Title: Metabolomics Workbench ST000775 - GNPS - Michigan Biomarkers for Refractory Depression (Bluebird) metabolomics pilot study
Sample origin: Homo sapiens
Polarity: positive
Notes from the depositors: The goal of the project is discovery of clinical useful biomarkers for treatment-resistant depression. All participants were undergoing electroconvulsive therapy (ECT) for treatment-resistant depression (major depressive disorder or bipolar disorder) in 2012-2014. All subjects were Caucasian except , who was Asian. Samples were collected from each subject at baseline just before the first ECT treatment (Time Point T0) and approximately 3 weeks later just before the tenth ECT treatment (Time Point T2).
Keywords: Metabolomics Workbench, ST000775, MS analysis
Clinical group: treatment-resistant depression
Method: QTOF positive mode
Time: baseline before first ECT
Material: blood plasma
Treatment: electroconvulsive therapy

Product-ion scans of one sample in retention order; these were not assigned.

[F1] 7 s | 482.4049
Major	283.174, 482.402
Moderate	465.376
Minor	59.059, 89.060, 133.085, 149.043, 177.111, 195.036, 195.123, 196.037, 221.132, 239.154, 281.057, 282.284, 283.049, 362.015, 441.282, 447.316, 465.138

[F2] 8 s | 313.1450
Major	91.056, 149.022, 313.143
Moderate	205.087
Minor	59.062, 65.040, 98.975, 118.085, 119.091, 121.030, 148.897, 183.107, 192.912, 205.066, 238.081, 296.200, 296.224, 296.246

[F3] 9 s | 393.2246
Major	149.023, 212.944
Moderate	128.952, 232.985, 271.942, 272.963, 333.139
Minor	113.058, 115.077, 154.933, 195.033, 232.962, 244.935, 244.962, 272.953, 276.837, 330.876, 332.962, 376.242, 376.317

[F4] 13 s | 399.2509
Major	338.953
Moderate	256.953
Minor	59.060, 98.971, 180.970, 199.063, 214.941, 274.966, 296.283, 299.147, 356.963, 381.294

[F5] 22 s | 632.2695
Major	615.217
Moderate	299.090, 315.120, 514.195
Minor	273.111, 299.124, 300.129, 301.104, 302.112, 315.084, 316.092, 425.116, 446.189, 513.185, 572.193, 598.193, 614.209

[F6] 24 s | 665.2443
Major	665.254
Moderate	112.895, 136.940, 234.918, 292.876, 294.875, 315.100, 315.133, 316.919, 332.897, 443.149, 468.780, 529.203, 566.921, 587.214, 647.240
Minor	114.893, 138.937, 218.943, 220.938, 236.920, 270.824, 276.906, 284.806, 298.119, 302.942, 310.849, 318.923, 333.115, 468.954, 469.094, 482.935, 566.758, 570.840, 605.234, 629.216

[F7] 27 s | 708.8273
Major	234.917, 316.920, 332.895, 512.872, 610.852, 708.822
Moderate	136.938, 218.942, 414.898
Minor	176.876, 284.796, 315.907, 340.880, 414.923, 430.874, 430.893, 444.923, 512.791, 528.850, 608.899, 610.777, 610.805, 610.906, 610.930, 626.779

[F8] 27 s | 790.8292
Major	316.919, 496.901, 512.882, 610.852, 790.823
Moderate	136.939, 218.944, 234.917, 332.893, 398.923, 414.895, 594.872, 692.857
Minor	160.905, 176.873, 300.942, 300.962, 340.886, 430.854, 434.836, 496.847, 512.776, 528.834, 528.855, 550.860, 592.976, 605.541, 626.832, 692.738, 692.791, 692.823, 708.914, 730.708, 730.731, 730.787, 731.056

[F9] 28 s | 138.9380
Major	138.940
Moderate	94.933
Minor	94.944

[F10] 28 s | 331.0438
Major	270.949, 331.048
Moderate	207.044, 225.053, 269.047, 287.054
Minor	56.967, 109.993, 121.011, 124.008, 126.018, 128.002, 136.939, 137.003, 137.041, 139.018, 154.015, 156.034, 163.051, 165.032, 166.951, 177.046, 179.048, 181.064, 183.055, 195.042, 198.019, 209.021, 213.054, 232.995, 233.015, 243.065, 251.031, 285.037, 296.231, 299.139

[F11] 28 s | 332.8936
Major	136.941, 234.918
Moderate	332.895
Minor	176.874, 272.948

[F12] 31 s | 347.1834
Major	347.185
Moderate	285.017, 303.026
Minor	72.081, 99.091, 113.105, 116.130, 124.966, 125.969, 126.983, 130.003, 142.106, 154.024, 155.030, 166.946, 170.016, 172.015, 172.984, 196.048, 197.047, 198.014, 199.031, 213.037, 215.055, 241.029, 242.008, 257.027, 258.047, 259.042, 283.120, 286.996, 287.010, 302.034, 303.050, 303.061, 329.020

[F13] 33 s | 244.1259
Major	170.054
Moderate	188.065, 244.128
Minor	101.009, 115.057, 116.061, 117.060, 132.082, 133.087, 141.091, 153.028

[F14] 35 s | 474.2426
Major	88.077, 414.209
Moderate	59.063, 387.180, 432.219
Minor	60.065, 70.068, 105.070, 121.064, 279.237, 295.250, 331.123, 385.304, 387.200, 398.249, 403.331, 414.254, 421.326, 421.351, 439.313, 457.347

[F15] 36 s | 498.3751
Major	416.215, 463.340
Moderate	398.240, 414.209, 445.332
Minor	115.074, 123.088, 221.146, 223.165, 249.198, 271.200, 277.203, 279.228, 305.227, 307.244, 331.227, 365.017, 365.040, 372.965, 372.982, 399.254, 399.319, 400.244, 400.251, 409.303, 409.337, 415.190, 415.232, 427.330, 436.184, 436.208, 438.191, 438.213, 481.179, 481.334, 481.357

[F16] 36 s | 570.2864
Major	195.036, 570.288
Minor	116.969, 134.978, 376.256

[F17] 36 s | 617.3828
Major	242.130
Moderate	168.056, 600.442, 617.384
Minor	59.052, 117.094, 118.093, 175.131, 176.135, 186.068, 233.175, 234.177, 291.213, 292.213, 350.271, 398.249, 408.301

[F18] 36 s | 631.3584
Major	238.099, 256.111, 631.360
Minor	130.069, 131.073, 184.054, 256.089, 376.264, 425.137, 437.183, 437.202, 571.245, 613.352

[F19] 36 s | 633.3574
Major	240.097, 258.107, 299.139, 633.359
Moderate	427.152, 429.163
Minor	238.104, 239.107, 255.121, 257.110, 258.008, 271.149, 285.121, 286.139, 301.118, 317.116, 327.126, 335.139, 351.193, 369.146, 409.155, 453.155, 455.204, 529.251, 573.154, 573.197, 631.244

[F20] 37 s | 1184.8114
Major	434.313
Moderate	809.561
Minor	1184.814

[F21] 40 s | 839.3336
Major	453.167
Moderate	425.134, 463.326, 464.331
Minor	376.259, 377.264, 839.333

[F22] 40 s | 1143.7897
Major	376.259, 393.286, 768.535
Moderate	751.510, 1143.785

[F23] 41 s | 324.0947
Major	225.201, 262.995, 280.196
Moderate	100.113, 289.177

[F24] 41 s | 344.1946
Major	59.062, 286.142, 327.077, 344.197
Moderate	201.054, 327.007
Minor	85.030, 89.068, 98.985, 109.102, 112.077, 115.063, 135.052, 151.049, 152.061, 155.030, 168.056, 171.046, 174.999, 183.173, 215.023, 250.998, 251.012, 251.050, 281.232, 283.172, 286.172, 309.260, 327.210, 328.044

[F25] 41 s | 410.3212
Major	357.279
Moderate	410.326
Minor	149.022, 161.132, 175.148, 215.181, 247.171, 261.189, 321.254, 339.267, 375.291, 393.295

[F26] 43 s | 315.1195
Major	149.063, 232.992, 254.970
Moderate	105.033, 280.243
Minor	59.061, 77.041, 91.057, 98.976, 120.968, 158.993, 166.100

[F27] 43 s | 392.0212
Major	332.046, 376.268
Moderate	226.059, 271.939, 288.057, 331.045, 375.252
Minor	113.056, 126.024, 144.958, 149.021, 150.032, 208.049, 218.127, 225.064, 226.045, 275.168, 302.169, 331.097, 357.273, 357.289, 374.223, 374.247

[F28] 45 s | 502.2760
Major	502.277
Moderate	88.077, 415.209
Minor	70.067, 81.070, 116.121, 119.085, 135.083, 261.216, 279.231, 281.136, 281.247, 291.233, 297.240, 307.259, 317.264, 405.950, 407.345, 413.340, 431.345, 431.380, 441.920, 449.355, 467.353, 467.382, 485.336, 485.364, 485.388, 485.413, 500.724

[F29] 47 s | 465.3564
Major	448.208
Minor	59.063, 165.031, 195.037, 298.121, 353.188, 354.192, 361.235, 376.259, 377.262, 378.260, 379.243, 392.114, 392.143, 404.994, 405.229, 411.322, 429.336, 447.206, 447.341, 447.365

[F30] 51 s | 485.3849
Major	390.338, 414.354, 432.348, 450.367
Moderate	195.038, 281.249, 290.273, 291.274, 306.208, 362.971, 403.392, 404.361, 432.365, 441.322, 449.369, 467.302, 468.370
Minor	59.061, 93.065, 161.130, 223.187, 274.262, 276.899, 279.213, 325.086, 327.983, 341.024, 346.267, 386.384, 405.359, 414.333, 432.311, 450.330, 467.370, 467.389, 468.392

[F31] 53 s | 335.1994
Major	256.961, 335.204
Moderate	59.063, 59.066, 137.130, 149.026, 189.092
Minor	226.062

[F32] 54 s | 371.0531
Major	371.052
Moderate	59.062
Minor	100.113, 116.966, 129.053, 195.036, 232.980, 329.004

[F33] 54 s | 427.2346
Major	427.233
Moderate	59.063
Minor	135.078, 195.035, 232.991, 323.020, 363.333, 391.310, 409.309

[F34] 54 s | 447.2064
Major	447.204
Moderate	195.032, 253.090
Minor	59.064, 116.968, 145.099, 147.084, 165.028, 175.141, 241.057, 296.202, 297.118, 304.942, 348.153, 353.184, 371.043, 387.124, 389.061, 389.089, 391.144, 411.246, 411.332, 429.317, 429.353

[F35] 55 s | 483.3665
Major	412.323, 430.341, 448.344, 466.370
Moderate	195.036, 280.235, 283.178, 420.341, 466.349
Minor	107.090, 119.085, 148.098, 202.167, 207.141, 239.145, 275.006, 284.183, 289.267, 293.251, 314.255, 321.247, 321.295, 370.292, 384.339, 402.355, 439.039, 447.364, 448.391

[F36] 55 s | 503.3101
Major	282.246, 318.269, 468.375
Moderate	195.035, 279.234, 281.250, 338.951, 339.013, 432.354, 486.381
Minor	57.042, 141.128, 227.065, 261.124, 281.239, 298.282, 299.254, 309.136, 317.204, 317.266, 318.308, 383.151, 443.209, 468.418

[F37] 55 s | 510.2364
Major	451.162, 493.210
Moderate	331.126, 377.086, 387.194, 395.103, 510.242
Minor	165.031, 175.014, 195.037, 231.077, 275.066, 321.025, 321.056, 339.037, 377.109, 395.129, 433.143, 433.169, 439.343, 450.008, 457.373, 475.372, 475.386, 493.373, 493.398

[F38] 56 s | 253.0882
Major	116.968, 195.036
Moderate	59.063
Minor	88.937, 114.951, 134.979, 147.115, 152.987, 203.178, 253.087

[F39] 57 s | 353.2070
Major	353.209
Moderate	232.982, 293.003
Minor	59.064, 98.976, 146.872, 146.879, 148.892, 232.917, 233.002, 247.049, 318.162

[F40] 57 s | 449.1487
Major	393.087, 449.151
Moderate	337.022, 431.349
Minor	57.072, 59.064, 161.127, 163.021, 193.114, 195.037, 227.046, 239.047, 260.982, 285.269, 337.032, 350.312, 367.205, 376.259, 403.361, 413.336, 431.369
